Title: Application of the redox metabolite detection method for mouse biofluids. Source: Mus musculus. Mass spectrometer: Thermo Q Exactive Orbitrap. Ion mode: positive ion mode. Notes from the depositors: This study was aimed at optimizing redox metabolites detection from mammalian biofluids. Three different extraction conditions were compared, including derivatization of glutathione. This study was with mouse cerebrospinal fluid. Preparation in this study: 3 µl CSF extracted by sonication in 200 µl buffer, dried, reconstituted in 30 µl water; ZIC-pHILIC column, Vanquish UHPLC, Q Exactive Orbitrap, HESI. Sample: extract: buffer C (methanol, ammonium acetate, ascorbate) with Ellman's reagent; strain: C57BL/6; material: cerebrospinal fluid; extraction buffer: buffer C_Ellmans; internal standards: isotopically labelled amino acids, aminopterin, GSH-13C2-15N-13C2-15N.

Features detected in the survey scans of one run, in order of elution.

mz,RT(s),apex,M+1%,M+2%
127.050,187,3.2e4,-,-
278.268,187,3.1e4,-,-
214.155,187,2.6e4,-,-
279.206,189,1.1e5,-,-
79.021,189,5.9e4,-,-
411.953,189,5.2e4,-,-
577.413,189,4.1e4,-,-
508.980,189,3.9e4,-,-
473.102,189,3.7e4,-,-
212.164,189,3.7e4,-,-
294.191,189,3.6e4,-,-
480.233,189,3.0e4,-,-
752.513,190,3.1e4,-,-
444.404,190,3.1e4,-,-
128.071,190,2.8e4,-,-
339.311,190,2.7e4,-,-
226.097,190,2.5e4,-,-
235.119,192,4.2e4,-,-
174.992,192,3.6e4,-,-
217.107,192,3.1e4,-,-
188.128,193,1.1e5,-,-
455.178,193,6.6e4,-,-
932.824,193,6.1e4,-,-
500.875,193,4.1e4,-,-
740.674,193,3.9e4,-,-
442.912,193,3.4e4,-,-
152.107,193,2.8e4,-,-
233.185,195,6.8e4,-,-
124.112,195,4.1e4,-,-
220.182,195,3.5e4,-,-
97.991,195,2.8e4,-,-
197.153,195,2.6e4,-,-
926.814,195,2.5e4,-,-
484.900,196,9.4e4,-,-
265.190,196,8.7e4,-,-
136.039,196,6.7e4,-,-
253.128,196,5.2e4,-,-
125.096,196,4.7e4,-,-
199.108,196,2.8e4,-,-
483.907,198,7.8e4,-,-
422.238,198,7.5e4,-,-
251.175,198,5.3e4,-,-
273.184,198,4.3e4,-,-
178.122,199,1.1e5,-,-
912.846,199,7.1e4,-,-
268.175,199,4.9e4,-,-
246.169,199,4.7e4,-,-
298.185,199,4.6e4,-,-
139.018,199,3.0e4,-,-
410.187,199,3.0e4,-,-
127.075,199,3.0e4,-,-
203.143,199,2.9e4,-,-
528.910,201,5.3e4,-,-
662.020,201,5.1e4,-,-
916.830,201,4.4e4,-,-
446.229,201,4.2e4,-,-
461.024,201,3.9e4,-,-
551.986,201,3.3e4,-,-
287.221,201,2.9e4,-,-
195.138,201,2.6e4,-,-
237.169,202,3.9e4,-,-
469.907,202,3.8e4,-,-
186.185,202,3.4e4,-,-
141.066,204,7.1e4,-,-
491.947,204,4.3e4,-,-
913.847,204,3.6e4,-,-
74.060,204,3.3e4,-,-
343.004,204,3.1e4,-,-
550.217,204,3.1e4,-,-
183.101,204,3.0e4,-,-
122.096,204,3.0e4,-,-
185.117,204,2.8e4,-,-
911.851,205,7.4e4,-,-
894.848,205,7.2e4,-,-
478.000,205,7.0e4,-,-
425.287,205,4.9e4,-,-
454.924,205,4.7e4,-,-
171.185,205,4.1e4,-,-
305.303,205,4.0e4,-,-
896.846,205,3.7e4,-,-
74.079,205,3.0e4,-,-
97.653,207,5.1e4,-,-
905.891,207,4.6e4,-,-
97.651,207,3.9e4,-,-
308.279,207,3.8e4,-,-
291.252,207,3.8e4,-,-
658.508,207,2.9e4,-,-
445.899,207,2.6e4,-,-
284.206,207,2.5e4,-,-
154.086,207,2.1e4,-,-
868.886,208,8.0e4,-,-
426.209,208,4.4e4,-,-
233.174,208,4.3e4,-,-
445.120,208,4.1e4,-,-
481.941,208,3.6e4,-,-
685.201,208,3.3e4,-,-
220.177,208,3.3e4,-,-
200.201,208,3.2e4,-,-
446.235,210,6.2e4,-,-
416.109,210,5.7e4,-,-
